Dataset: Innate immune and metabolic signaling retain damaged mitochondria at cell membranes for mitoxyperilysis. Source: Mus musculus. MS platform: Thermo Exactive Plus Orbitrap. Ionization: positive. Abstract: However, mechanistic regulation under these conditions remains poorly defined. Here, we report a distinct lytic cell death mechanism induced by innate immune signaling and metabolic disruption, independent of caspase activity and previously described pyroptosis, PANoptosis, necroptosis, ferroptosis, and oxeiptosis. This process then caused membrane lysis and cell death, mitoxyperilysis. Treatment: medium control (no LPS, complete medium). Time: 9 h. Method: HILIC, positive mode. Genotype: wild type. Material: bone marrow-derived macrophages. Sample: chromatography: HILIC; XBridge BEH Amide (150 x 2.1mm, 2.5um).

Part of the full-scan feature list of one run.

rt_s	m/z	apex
1098	91.622	8.6e5
1098	235.030	6.2e5
1098	472.008	5.7e5
1098	554.010	4.5e5
1098	450.026	3.3e5
1098	501.995	2.6e5
1098	390.004	2.3e5
1098	709.504	2.3e5
1098	718.015	2.2e5
1100	708.976	3.0e6
1100	749.976	3.0e6
1100	142.938	2.7e6
1100	790.978	2.6e6
1100	831.980	1.8e6
1100	627.475	1.7e6
1100	586.474	1.6e6
1100	750.478	1.3e6
1100	872.980	1.2e6
1100	709.477	1.1e6
1100	818.993	1.1e6
1100	791.480	9.6e5
1100	677.990	7.6e5
1100	636.989	7.5e5
1100	708.934	7.2e5
1100	832.481	7.1e5
1100	749.935	6.3e5
1100	626.932	5.9e5
1100	718.992	5.1e5
1100	873.482	4.9e5
1100	831.938	3.7e5
1100	279.056	3.4e5
1100	841.995	3.2e5
1100	383.041	2.3e5
1100	665.178	2.2e5
1102	633.006	2.0e6
1102	654.988	1.7e6
1102	611.024	1.6e6
1102	736.991	1.3e6
1102	686.096	1.2e6
1102	166.916	1.1e6
1102	708.078	1.0e6
1102	589.044	9.7e5
1102	545.473	9.4e5
1102	759.993	6.2e5
1102	664.115	5.8e5
1102	800.995	4.9e5
1102	667.934	4.6e5
1102	301.038	3.5e5
1102	667.001	3.2e5
1102	777.505	2.7e5
1102	493.982	2.3e5
1104	408.028	2.4e6
1104	123.055	2.1e6
1104	430.010	1.8e6
1104	386.046	1.8e6
1104	512.014	1.5e6
1104	615.997	1.2e6
1104	533.996	1.0e6
1104	698.000	8.7e5
1104	364.064	8.4e5
1104	780.002	8.3e5
1104	647.505	8.1e5
1104	285.055	8.1e5
1104	269.113	7.7e5
1104	729.508	6.4e5
1104	688.506	6.2e5
1104	770.508	4.5e5
1104	862.005	4.4e5
1104	594.016	3.4e5
1107	216.014	2.0e6
1107	709.983	1.4e6
1107	735.500	1.2e6
1107	817.502	1.1e6
1107	606.504	8.0e5
1107	565.502	4.7e5
1107	811.510	3.8e5
1107	176.041	3.5e5
1107	852.510	3.3e5
1109	463.976	2.5e6
1109	259.978	2.2e6
1109	136.048	2.0e6
1109	571.495	1.8e6
1109	627.981	1.7e6
1109	359.991	1.5e6
1109	381.973	1.5e6
1109	791.986	1.5e6
1109	299.970	1.4e6
1109	612.495	1.3e6
1109	545.980	1.3e6
1109	694.498	1.3e6
1109	653.497	1.2e6
1109	441.994	1.1e6
1109	530.494	1.1e6
1109	212.043	1.0e6
1109	776.500	1.0e6
1109	234.025	9.2e5
1109	873.988	8.9e5
1109	277.988	8.6e5
1109	885.522	3.1e5
1109	164.139	2.3e5
